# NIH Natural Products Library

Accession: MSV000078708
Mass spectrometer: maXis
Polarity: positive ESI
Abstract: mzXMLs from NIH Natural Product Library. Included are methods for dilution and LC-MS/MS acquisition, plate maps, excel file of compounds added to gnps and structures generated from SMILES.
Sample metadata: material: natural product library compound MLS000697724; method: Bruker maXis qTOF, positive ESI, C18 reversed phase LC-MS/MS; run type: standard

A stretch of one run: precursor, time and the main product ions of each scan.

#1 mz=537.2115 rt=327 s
s >25%: 405.034 226.272 407.140 290.062 342.262 516.798 535.358 150.969 161.020 196.138 410.323 320.972 233.031 277.096

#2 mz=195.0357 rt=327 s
s >25%: 121.029 95.051 139.046 96.052 149.055 150.127
m 5-25%: 122.028 167.072 149.110

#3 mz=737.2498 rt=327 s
s >25%: 514.714 220.936 454.815 476.719 537.391 456.812 592.577 521.174 635.392 542.233 566.145 715.378 215.965 341.813

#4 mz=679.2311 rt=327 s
s >25%: 677.442 159.964 413.291 430.877 158.956 630.580 235.077 456.816 575.126 595.770 546.789 663.279 355.177 382.276

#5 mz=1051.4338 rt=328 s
s >25%: 537.389 538.390
m 5-25%: 539.419 577.883 788.996 966.723 492.951 504.234 641.754 780.104 537.917 993.364 853.217 437.196

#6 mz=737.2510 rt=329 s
s >25%: 240.883 176.083 152.887 553.904 612.169 197.109 244.968 706.965 234.992 518.038 678.937 288.989 521.505 427.355

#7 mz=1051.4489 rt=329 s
s >25%: 537.389 538.399 539.401
m 5-25%: 821.302 503.206 567.111 437.189 826.815 129.058 570.828 459.205 322.139 528.857 457.152

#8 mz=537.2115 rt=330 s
s >25%: 259.052 535.298 142.073 491.282 168.110 377.156 174.116 300.869 130.003 401.214 443.192 182.076 306.066 314.840

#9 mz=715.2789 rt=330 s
s >25%: 117.093 288.928 541.806 107.963 134.999 524.810 546.831 364.905 501.177 403.270 460.114 479.073 496.909 712.331

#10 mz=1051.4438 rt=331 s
s >25%: 537.385 538.402 735.274 714.047 878.935 132.898 688.701 490.854 410.319 740.946 471.117 480.778 579.123
m 5-25%: 625.065

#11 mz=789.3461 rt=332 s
s >25%: 537.393 538.396
m 5-25%: 539.391 540.398 401.980 532.696 339.158 464.441 541.402 538.455 760.940 368.873
w <5%: 264.961 579.119

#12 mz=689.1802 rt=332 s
s >25%: 437.193 438.197
m 5-25%: 303.120 275.211 274.986 439.198 493.764 437.034 589.355 398.405
w <5%: 267.113 287.138 357.924 305.148

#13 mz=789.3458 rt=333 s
s >25%: 537.393 538.393
m 5-25%: 539.394 275.211 255.229 477.759 540.385 208.845 132.981 540.429
w <5%: 517.102 532.747 416.888 367.277

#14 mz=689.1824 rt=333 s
s >25%: 437.192 438.195
m 5-25%: 439.205 433.931 303.115 245.081 367.240 430.815 239.098 608.370 686.457 436.406 127.150 410.327

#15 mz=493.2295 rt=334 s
s >25%: 241.175
m 5-25%: 242.178 275.209 373.440 420.182 218.950 270.900 353.016 242.204 184.866 143.009 145.047 171.036 214.861

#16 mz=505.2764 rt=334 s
s >25%: 253.227
m 5-25%: 254.229 114.127
w <5%: 115.129 97.103

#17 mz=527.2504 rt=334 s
s >25%: 275.209 276.212
m 5-25%: 275.175 294.226 293.223 228.837 214.144 166.088 356.112 343.124 213.152 278.207 337.887 205.151

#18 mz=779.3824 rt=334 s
s >25%: 275.209 293.221
m 5-25%: 276.208 527.427 353.731 152.187 150.071 537.393 275.063 294.223 200.133 217.119 277.219 586.774

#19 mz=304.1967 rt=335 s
s >25%: 212.237
m 5-25%: 302.273 214.240 205.045 224.933 274.927 213.239 160.034 216.876 237.032 105.965

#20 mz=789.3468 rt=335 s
s >25%: 537.392 538.399
m 5-25%: 539.397 394.861 250.936 421.150
w <5%: 275.210 423.096 251.946 514.011 201.829 324.347 372.210 303.117

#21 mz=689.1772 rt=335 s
s >25%: 437.194 438.196 303.100
m 5-25%: 337.109 372.871 582.769 385.169 509.940 173.080 404.855 276.898 186.061 497.695 379.739

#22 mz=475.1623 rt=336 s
s >25%: 230.900 193.106 304.953 378.101 432.871 206.087 339.176 387.147 299.132 108.062 286.167 377.099 392.121 209.754

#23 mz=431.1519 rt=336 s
s >25%: 223.759 347.949 381.040 193.998 103.055 377.122 133.068 158.961 429.319 203.075 392.125 378.093 267.770 238.035

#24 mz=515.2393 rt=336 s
s >25%: 143.018 115.019 329.211 262.117 400.099 473.314 189.996 319.092 313.175 164.920 235.908 334.854 168.009 254.984

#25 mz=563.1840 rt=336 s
s >25%: 561.371 261.074 179.099 335.120 233.068 372.925 149.046 337.097 191.117 310.967 343.132 403.190 114.080 236.909

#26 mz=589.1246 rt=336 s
s >25%: 337.102 551.126 338.202
m 5-25%: 338.096 173.083 255.124 439.050 378.244 169.022 216.116 377.246 401.202 158.966 338.121

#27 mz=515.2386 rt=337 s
s >25%: 105.000 115.021 216.899 316.934 459.228 119.017 143.015 401.205 135.025 139.001 276.057 391.019 149.058 446.088

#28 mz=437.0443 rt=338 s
s >25%: 133.064 135.076 250.167 215.106 303.133 368.938 298.936 227.061 126.946 214.919 107.082 302.048 303.113 337.258

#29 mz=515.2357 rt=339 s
s >25%: 115.019 143.020 168.981 108.973 175.975 201.897 158.959 334.923 133.034 143.000 145.021 462.894 215.918 273.036

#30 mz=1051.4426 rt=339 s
s >25%: 537.394 538.394
m 5-25%: 539.393 507.861 357.160 389.159 884.811 923.777 540.411 139.909 215.147 226.944 449.192 245.115

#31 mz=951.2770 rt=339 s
s >25%: 437.192 537.400 538.394
m 5-25%: 387.164 438.193 135.080 514.119 559.926 467.143 261.033 374.144 558.180 687.047 303.121

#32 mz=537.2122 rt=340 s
s >25%: 211.076 215.865 422.064 105.033 323.150 325.914 205.156 534.359 344.851 407.887 184.071 204.939 167.084 241.173

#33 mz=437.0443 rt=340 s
s >25%: 215.015 173.137 179.021 160.995 281.132 116.050 301.152 394.315 199.168 391.148 196.941 196.978 435.204 305.067

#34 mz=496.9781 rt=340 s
s >25%: 260.067 116.049
m 5-25%: 261.068 239.064 259.167 416.069 105.031 278.075 179.013 190.018 103.950 117.054 205.033 127.980

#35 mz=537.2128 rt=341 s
s >25%: 361.869 526.887 169.846 105.035 392.444 116.052 168.097 186.996 295.026 299.139 167.083 294.052 301.169 208.905

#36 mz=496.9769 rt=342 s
s >25%: 260.069 261.068
m 5-25%: 116.050 100.120 216.993 262.072 264.193 197.135 279.081 163.976 316.070 431.307 138.130 152.197

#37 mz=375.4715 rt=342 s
s >25%: 116.049 135.050 184.184 123.868 223.911 293.223 180.094 117.058 207.028 338.143 197.006 373.159
m 5-25%: 110.976 222.828

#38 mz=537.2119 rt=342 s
s >25%: 311.133 144.963 128.954 460.089 521.847 314.950 133.979 350.072 116.048 414.207 534.319 367.144 395.997 237.157

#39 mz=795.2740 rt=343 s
s >25%: 389.340 683.801 294.127 411.134 549.767 593.276 538.396 535.723 536.433 208.945 451.299 280.146 531.778 743.707

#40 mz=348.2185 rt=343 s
s >25%: 227.199 254.968 101.056 238.858 201.903 341.239 136.923 197.003 158.798 309.138

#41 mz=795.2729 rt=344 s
s >25%: 222.917 259.078 357.149 226.938 232.892 537.394 715.937 391.841 606.441 672.775 326.016 536.179 213.166 431.149

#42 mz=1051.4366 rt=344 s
s >25%: 537.394 538.399
m 5-25%: 539.390 502.809 746.009 521.823 283.691 207.102 241.115 727.013 493.477 673.028 289.148 385.278

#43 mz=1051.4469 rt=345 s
s >25%: 537.393 538.398
m 5-25%: 539.390 540.397 416.981 533.150 396.845 763.451 535.791 325.703 158.962 226.955 769.931 135.011

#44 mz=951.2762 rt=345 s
s >25%: 537.396 437.191 438.193 538.393
m 5-25%: 539.388 267.923 439.437 132.993 440.197 303.270 129.987 303.994 438.262 439.214

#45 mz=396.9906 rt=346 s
s >25%: 296.296 212.084 290.191 259.857 296.340 357.988 226.943 318.289
m 5-25%: 187.129 119.086 223.057 379.328 261.122 110.087

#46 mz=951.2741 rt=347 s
s >25%: 437.192 537.396 438.198 538.399 539.388 317.391 362.244 361.241 264.190 539.432
m 5-25%: 435.180 488.859 177.897 500.069

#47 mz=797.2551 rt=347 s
s >25%: 795.544 571.147 240.923 342.918 363.260 792.852 633.993 707.939 115.021 323.884 495.136 462.769 175.028 537.387

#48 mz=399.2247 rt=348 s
s >25%: 296.292 296.323 381.187 283.269 158.928 154.056 176.993 334.188 229.071 135.006 297.300 134.976 140.118 184.176

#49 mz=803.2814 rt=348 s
s >25%: 537.389 538.400
m 5-25%: 291.338 540.372 256.875 538.458 167.940 342.962 237.884 260.933 799.504 279.087 243.945 178.120

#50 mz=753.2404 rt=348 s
s >25%: 537.377 239.095 363.336 115.079 158.959 370.867 404.222 264.964 680.598 319.120 439.504 427.821 538.411 313.369

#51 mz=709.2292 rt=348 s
s >25%: 220.925 437.983 571.994 134.999 351.257 707.433 321.975 538.378 551.424 107.969 428.801 628.303 226.953 114.923

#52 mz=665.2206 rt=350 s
s >25%: 256.971 315.943 496.257 329.243 201.066 595.682 338.857 343.187 540.630 532.223 258.889 437.246 572.252 579.655

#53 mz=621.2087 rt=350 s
s >25%: 240.967 454.849 282.292 503.212 528.098 137.938 527.147 412.147 523.257 578.338 590.530 617.480 102.956 186.939

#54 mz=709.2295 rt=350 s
s >25%: 158.966 707.470 284.879 174.939 401.398 196.030 226.947 147.962 538.448 595.027 678.357 129.996 220.936 537.392

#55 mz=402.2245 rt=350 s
s >25%: 283.261
m 5-25%: 95.095 183.071 283.098 123.077 117.013 261.000 253.011 285.274 284.267 286.262 257.147 278.858 296.295

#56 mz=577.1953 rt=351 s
s >25%: 325.401 238.886 307.886 238.907 371.159 313.077 478.529 541.283 132.104 220.064 322.046 533.288 107.969 224.173

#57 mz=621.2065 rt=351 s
s >25%: 409.153 140.984 537.386 132.931 408.185 206.007 288.279 577.357 355.222 525.239 240.951 242.954 319.234 428.488

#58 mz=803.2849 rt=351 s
s >25%: 537.396 538.396 540.394
m 5-25%: 180.083 209.043 530.502 288.201 398.862 536.976 538.448 541.464 592.117 438.033 500.839

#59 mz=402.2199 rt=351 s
s >25%: 283.263 284.260
m 5-25%: 109.101 131.044 102.091 193.045 237.025 384.337 144.047 285.266 311.188 255.086 314.173 341.235

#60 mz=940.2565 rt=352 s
s >25%: 537.393 538.403
m 5-25%: 425.160 322.124 426.150 260.930 369.209 796.005 227.781 311.132 369.183 401.386 424.148 270.981

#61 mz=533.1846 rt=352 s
s >25%: 149.065 217.157 292.900 505.893 97.042 105.004 304.727 279.224 408.913 341.680 232.831 254.143 174.013 327.793

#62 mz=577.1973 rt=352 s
s >25%: 271.145 513.586 235.163 240.889 371.162 573.386 294.899 323.176 240.960 372.175 573.433 149.030 198.955 240.985

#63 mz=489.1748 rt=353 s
s >25%: 462.363 391.286 401.188 107.982 383.152 417.160 413.364 219.923 402.016 467.297 273.974 262.323 271.142 133.984

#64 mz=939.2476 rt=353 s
s >25%: 425.154 537.387 538.388 539.381 427.154 343.976 426.162 369.229
m 5-25%: 293.898 421.197 474.193 536.252 379.277 354.925

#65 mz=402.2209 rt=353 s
s >25%: 283.265 284.260 219.050 293.851
m 5-25%: 136.918 102.089 235.001 110.070 149.019 296.285 283.162 285.272 149.053 282.185

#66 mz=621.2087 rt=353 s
s >25%: 240.951 419.167 259.123 158.956 164.953 409.150 383.237 539.393 165.081 483.877 486.836 538.394 410.488 478.812

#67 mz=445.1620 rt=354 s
s >25%: 419.179 437.188 244.891 179.083 132.083 226.908 401.155 244.169 176.898 323.219 427.249 329.103 383.133 400.155

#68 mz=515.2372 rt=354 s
s >25%: 143.017 115.021 116.027 132.983 133.027 267.074 171.093 145.013 195.086 141.079 263.056 245.907 247.877 322.057

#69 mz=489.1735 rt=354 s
s >25%: 383.163 349.141 198.762 373.309 151.180 297.049 237.212 444.282 206.075 219.121 197.870 476.137 280.159 427.961

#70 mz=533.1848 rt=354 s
s >25%: 118.974 302.875 143.009 192.927 446.319 332.861 123.119 383.815 485.262 516.224 250.180 473.306 284.994 342.826

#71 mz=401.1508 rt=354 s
s >25%: 283.262 323.097 198.035 248.953 283.196 284.265 353.132 261.293 343.228 391.302 128.952 192.115 385.145 249.095

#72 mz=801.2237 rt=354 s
s >25%: 537.387 537.327 510.821 226.944 681.055 392.811 259.049 314.187 135.919 798.551 343.043 553.300 291.152 540.922

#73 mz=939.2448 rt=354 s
s >25%: 425.156 537.392 538.392 335.904 252.031 415.885
m 5-25%: 426.162 313.182 107.969 336.181 760.150 523.849 785.244 247.076

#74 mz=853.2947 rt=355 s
s >25%: 537.391 605.800 134.999 463.099 107.969 337.222 308.215 513.812 530.127 539.396 817.276 538.410 806.100 652.096

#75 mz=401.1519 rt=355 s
s >25%: 283.264 175.034 311.139 326.163 136.858 177.027 399.056 313.218 390.287 317.040 345.240 214.896 311.287 347.822

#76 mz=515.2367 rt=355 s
s >25%: 143.015 115.022 145.016 109.110 413.243 133.032 117.019 249.135 376.237 427.233 116.022 261.325 303.107 512.815

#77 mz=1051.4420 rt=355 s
s >25%: 537.393 538.395
m 5-25%: 539.387 723.283
w <5%: 340.769 488.344 540.424 415.094 164.029 205.048 719.760 157.996 497.042 537.480

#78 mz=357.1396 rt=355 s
s >25%: 122.004 311.315 222.914 225.994 156.185 278.044 313.369 166.982 211.241

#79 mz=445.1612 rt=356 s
s >25%: 132.986 377.215 131.090 136.921 401.166 145.100 242.124 414.340 179.859 158.964 255.010 394.138 420.174 428.323

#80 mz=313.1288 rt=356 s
s >25%: 144.092 162.933

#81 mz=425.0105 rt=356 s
s >25%: 407.329 402.196 213.059 347.091 349.115 353.091 197.109 372.295 324.996 102.916 324.404

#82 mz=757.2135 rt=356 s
s >25%: 371.205 199.107 140.960 427.846 369.125 407.192 733.430 175.954 469.011 221.141 371.164 391.200 636.928 416.303

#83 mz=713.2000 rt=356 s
s >25%: 390.310 691.477 313.225 425.158 168.973 332.187 602.835 630.520 508.471 647.383 563.071 359.915 207.977 338.810

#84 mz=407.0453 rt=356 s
s >25%: 119.030 154.937 215.001 369.156 234.096 404.330 162.933 333.123 259.870 327.228 237.939 285.108 343.087
m 5-25%: 405.163

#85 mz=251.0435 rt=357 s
s >25%: 133.064 105.070 134.071
m 5-25%: 114.124 124.088 192.081 103.051 133.020 226.147 225.050 133.036
w <5%: 176.821

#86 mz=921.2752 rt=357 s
s >25%: 407.183 537.393
m 5-25%: 538.396 408.190 789.974 539.405 409.196 411.945 453.973 677.970 163.098 321.945 408.068 293.329

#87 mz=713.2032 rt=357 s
s >25%: 371.182 287.143 216.109 607.059 371.158 136.077 477.941 150.962 173.038 357.153 407.184 625.065 409.147 544.423

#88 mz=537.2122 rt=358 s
s >25%: 265.917 236.878 325.025 228.142 521.433 170.098 529.920 139.076 290.066 216.978 371.156 157.085 299.934 121.071

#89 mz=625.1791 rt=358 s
s >25%: 215.085 389.144 614.418 171.070 540.390 107.965 156.075 485.288 429.490 535.548 139.074 165.816 271.142 255.146

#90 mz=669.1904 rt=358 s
s >25%: 537.402 519.776 142.059 292.910 170.085 287.141 658.623 666.472 511.438 171.060 371.162 128.952 432.237 597.340

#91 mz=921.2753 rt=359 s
s >25%: 537.396 677.975 407.183 357.141 789.958 545.955 538.396 408.190
m 5-25%: 361.168 372.867 676.228 409.203 509.926 758.368
